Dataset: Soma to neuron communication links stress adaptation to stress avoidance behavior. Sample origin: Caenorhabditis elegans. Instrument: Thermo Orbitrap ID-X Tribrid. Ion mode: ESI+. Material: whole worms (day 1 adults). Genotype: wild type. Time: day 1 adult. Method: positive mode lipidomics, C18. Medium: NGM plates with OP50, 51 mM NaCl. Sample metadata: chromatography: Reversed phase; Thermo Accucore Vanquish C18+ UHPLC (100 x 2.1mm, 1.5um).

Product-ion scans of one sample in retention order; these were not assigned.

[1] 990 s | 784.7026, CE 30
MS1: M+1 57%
102.1275	9999
184.0728	922

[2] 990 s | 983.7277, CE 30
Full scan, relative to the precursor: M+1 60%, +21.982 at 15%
163.9484	1761
198.0529	3110
198.7898	1634
268.2651	3249
282.0739	5742
300.0833	5253
648.6318	2666
666.6390	9999
684.6516	3401

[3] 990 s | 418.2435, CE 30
50.9148	8100
54.6475	8940
57.0651	7963
59.6046	8612
83.1617	9784
87.2648	9999
228.6040	8197
251.9957	7758

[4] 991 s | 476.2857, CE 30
57.4226	8100
88.1117	9999
137.7401	7787
171.5480	7607
351.7626	7963
421.6188	9237

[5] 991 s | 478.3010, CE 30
59.0605	1008
88.1120	9999
124.9368	937
162.9991	863

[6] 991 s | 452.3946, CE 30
63.6400	4172
81.8083	3938
89.0595	8608
111.3755	3967
133.0857	7807
150.4602	4287
186.4458	4377
239.1493	9999

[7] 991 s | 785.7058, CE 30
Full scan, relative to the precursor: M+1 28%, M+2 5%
102.1275	9999
103.1313	818
184.0732	2573
645.5845	1706

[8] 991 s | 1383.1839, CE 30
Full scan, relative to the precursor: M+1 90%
165.8717	2724
173.0809	9999
333.9102	3669
374.9977	2457
1007.8352	3259
1065.1548	2861
1329.0684	2988

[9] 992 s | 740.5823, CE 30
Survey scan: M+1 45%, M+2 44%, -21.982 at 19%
93.0701	6601
107.9352	8568
119.0855	7797
159.1021	9999
164.0074	8119
419.3189	8778
421.3301	8271

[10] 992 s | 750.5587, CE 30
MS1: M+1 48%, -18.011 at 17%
88.1120	9999
277.5311	591
595.7380	607

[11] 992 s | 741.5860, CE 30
106.9728	9770
333.0625	9999

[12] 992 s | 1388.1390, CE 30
424.9822	754
705.5645	9999
706.5674	887
1062.1445	779

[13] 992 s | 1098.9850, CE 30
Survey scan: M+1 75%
173.0807	9999

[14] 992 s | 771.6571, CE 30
88.1119	9999
89.1151	934
184.0725	768
250.2531	1918
251.2567	1300
631.5638	463

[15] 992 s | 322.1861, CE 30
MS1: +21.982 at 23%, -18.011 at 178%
125.0473	7572
187.1564	8051
222.8360	9999
272.3271	9599

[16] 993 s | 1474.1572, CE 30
306.2795	417
307.3002	1255
339.2893	4150
392.2940	757
406.3064	406
589.5610	1512
603.5708	9999
604.5751	579

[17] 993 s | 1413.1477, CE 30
184.0742	476
307.2994	641
339.2893	9999
392.2921	2429
589.5557	703

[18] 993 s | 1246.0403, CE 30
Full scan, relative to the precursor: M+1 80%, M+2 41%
174.8801	5995
267.7223	7333
705.5591	9999
837.9651	7177
1140.1655	6445

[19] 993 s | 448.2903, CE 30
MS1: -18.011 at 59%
50.4862	7729
57.4433	8271
88.1120	9999
109.4519	7729
353.5845	7035
369.5915	7065

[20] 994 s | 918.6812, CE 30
526.8588	9130
575.4991	9999
889.7977	9911

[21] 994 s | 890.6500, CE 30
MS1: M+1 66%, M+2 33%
93.0699	4089
95.0856	9999
107.0855	7460
109.1011	9574
121.1011	7109
123.1174	7753
135.1174	5527
137.1328	7587
147.1180	4611
149.1328	8656
185.0784	4216
195.1027	4030
224.2207	4228
418.6877	3847

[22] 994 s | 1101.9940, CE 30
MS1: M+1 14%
118.0305	8134
125.0822	7240
269.3269	7670
464.0747	9999
529.5668	8554

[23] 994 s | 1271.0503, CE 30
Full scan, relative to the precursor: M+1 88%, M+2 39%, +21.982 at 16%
339.2914	9999
359.7185	6127
373.3998	5527
1025.6022	7104

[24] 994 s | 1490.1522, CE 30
307.3006	427
339.2889	3877
392.2923	885
619.5660	9999
620.5702	972

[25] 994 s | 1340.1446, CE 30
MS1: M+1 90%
213.0116	401
265.2523	434
339.2889	9999
340.2932	577
392.2913	2405
589.5543	801

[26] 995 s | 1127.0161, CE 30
172.8902	9433
188.0452	8910
396.7055	9999
797.7341	9184

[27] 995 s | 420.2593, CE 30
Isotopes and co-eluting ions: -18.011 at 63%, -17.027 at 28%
77.4794	9999
92.2171	7695
134.3026	9545
170.9688	7846

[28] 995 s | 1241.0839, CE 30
223.2842	7314
279.2550	7572
632.5607	9999
785.9702	7719
950.1462	7782
971.3136	7685

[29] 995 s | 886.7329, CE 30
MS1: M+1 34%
93.0217	1864
113.0608	2038
184.0732	9999
275.3920	2051
486.6405	2112

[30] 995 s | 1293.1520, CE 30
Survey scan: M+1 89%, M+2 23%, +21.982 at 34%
143.2724	9301
182.5220	9218
369.3951	8988
889.0911	9145
1192.2698	9999

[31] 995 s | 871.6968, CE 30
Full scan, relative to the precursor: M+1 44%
105.0196	2700
108.0257	2983
113.0599	3679
116.0344	9999
144.0289	4565
145.9365	2812
176.0563	8583
207.9490	2607
589.2869	3025
611.5651	2663

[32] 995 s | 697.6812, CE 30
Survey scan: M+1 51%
88.1118	9999
162.0238	1551
184.0715	1307
581.3708	1244

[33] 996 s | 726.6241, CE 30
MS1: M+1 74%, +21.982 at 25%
95.2818	9574
112.8215	9076
174.0646	8881
264.6906	9350
300.3135	9999
591.0377	9462

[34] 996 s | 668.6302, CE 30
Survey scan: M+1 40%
78.0238	7563
126.1270	6396
250.9370	6972
268.2627	9999
484.5715	7216

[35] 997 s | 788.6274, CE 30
184.0731	9999
185.0763	911
619.5665	526

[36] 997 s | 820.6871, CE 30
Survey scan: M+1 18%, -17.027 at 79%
184.0731	9999
185.0766	3015
186.0776	1590

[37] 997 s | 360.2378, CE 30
109.1012	9052
110.4223	9999
159.1039	8866
175.3562	7450
241.2107	8139

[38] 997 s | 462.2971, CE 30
68.9679	9257
78.1134	9999
101.1021	8910
183.9983	9877

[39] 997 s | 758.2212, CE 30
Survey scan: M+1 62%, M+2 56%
149.0447	4599
167.0555	1590
221.0845	3086
225.0430	2472
239.0948	2717
281.0511	4865
285.0087	1025
299.0617	9999
341.0177	3501
344.9774	1233
355.0702	3576
359.0284	5888
415.0364	3506
429.0873	1924

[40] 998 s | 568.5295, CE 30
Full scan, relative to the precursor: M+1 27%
112.7973	7060
138.2074	6977
174.2741	9999
246.9458	8583
256.8127	6913
549.8224	7031

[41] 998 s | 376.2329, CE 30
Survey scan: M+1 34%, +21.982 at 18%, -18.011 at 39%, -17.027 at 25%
54.5182	9999
57.9466	9291
322.5065	9228
370.7130	9071

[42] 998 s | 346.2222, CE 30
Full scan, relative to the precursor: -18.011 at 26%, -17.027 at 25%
264.3403	8256
298.1703	9999

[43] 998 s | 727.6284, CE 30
81.1340	4384
103.1394	4626
113.0599	9999
131.7711	3994
137.2201	4228
247.4223	5458
688.6141	4484

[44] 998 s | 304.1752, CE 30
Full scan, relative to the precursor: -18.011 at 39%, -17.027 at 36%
51.1736	9999
115.0742	8554
134.7818	9672
152.8685	9335

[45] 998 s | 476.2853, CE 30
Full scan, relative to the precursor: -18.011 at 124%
52.1416	7924
52.4276	8676
62.6138	7533
67.8459	8515
85.1652	8417
93.2377	9999
201.2133	7641
256.2014	7631
260.6231	9408

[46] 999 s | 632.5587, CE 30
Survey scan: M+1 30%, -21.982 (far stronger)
88.8966	385
307.7393	377
415.7664	374
632.5587	9999

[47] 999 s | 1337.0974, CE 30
225.1693	4458
339.2893	9999
726.3207	3623

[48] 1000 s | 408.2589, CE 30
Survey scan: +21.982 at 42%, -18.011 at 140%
149.9697	9999
322.6660	8730

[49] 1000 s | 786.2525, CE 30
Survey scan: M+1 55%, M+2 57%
95.0858	725
184.0731	9999
645.5807	5600

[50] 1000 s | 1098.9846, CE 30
261.0996	7831
426.4920	8110
457.0258	9999
596.4156	7836
667.3793	8207
996.8704	8246

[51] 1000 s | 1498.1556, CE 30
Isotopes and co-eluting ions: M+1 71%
190.1430	3545
339.2898	8573
363.2896	9999
1145.0752	3708
1273.6436	3672

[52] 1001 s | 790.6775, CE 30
184.0731	9999
185.0765	1861
186.0776	1095

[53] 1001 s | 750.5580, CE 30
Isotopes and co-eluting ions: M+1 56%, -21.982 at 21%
88.1119	9999
146.9818	592
626.5826	1606

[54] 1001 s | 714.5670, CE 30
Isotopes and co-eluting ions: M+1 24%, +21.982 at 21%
107.0848	5000
121.1008	5888
121.9082	3342
149.8898	3618
201.1644	5229
395.3162	9999
631.7660	3320
640.2926	3508

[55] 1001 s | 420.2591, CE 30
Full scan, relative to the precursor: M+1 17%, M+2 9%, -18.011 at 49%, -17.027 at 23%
52.8243	7421
59.0605	9970
66.1539	9999
67.2112	7470
88.1122	8837
125.0965	8686
131.7331	7577

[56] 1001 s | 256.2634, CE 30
99.9013	1219
193.1214	1937
232.7324	1470
256.2635	9999

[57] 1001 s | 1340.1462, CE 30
177.4084	8197
203.0909	9965
736.0247	9999

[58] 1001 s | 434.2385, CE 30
70.9446	6562
74.0964	7270
78.8834	6537
88.1120	9999
123.1344	8153
228.2066	5180
250.1821	6235
273.2583	5248
392.2223	6606

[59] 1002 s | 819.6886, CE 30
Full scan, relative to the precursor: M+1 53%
184.0732	9999
185.0766	1382

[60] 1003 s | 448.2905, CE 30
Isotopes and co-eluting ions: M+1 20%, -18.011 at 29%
58.8526	1976
64.5156	1926
88.1116	9999
94.5940	2193
99.0440	2856
138.0051	1805
181.3926	2065
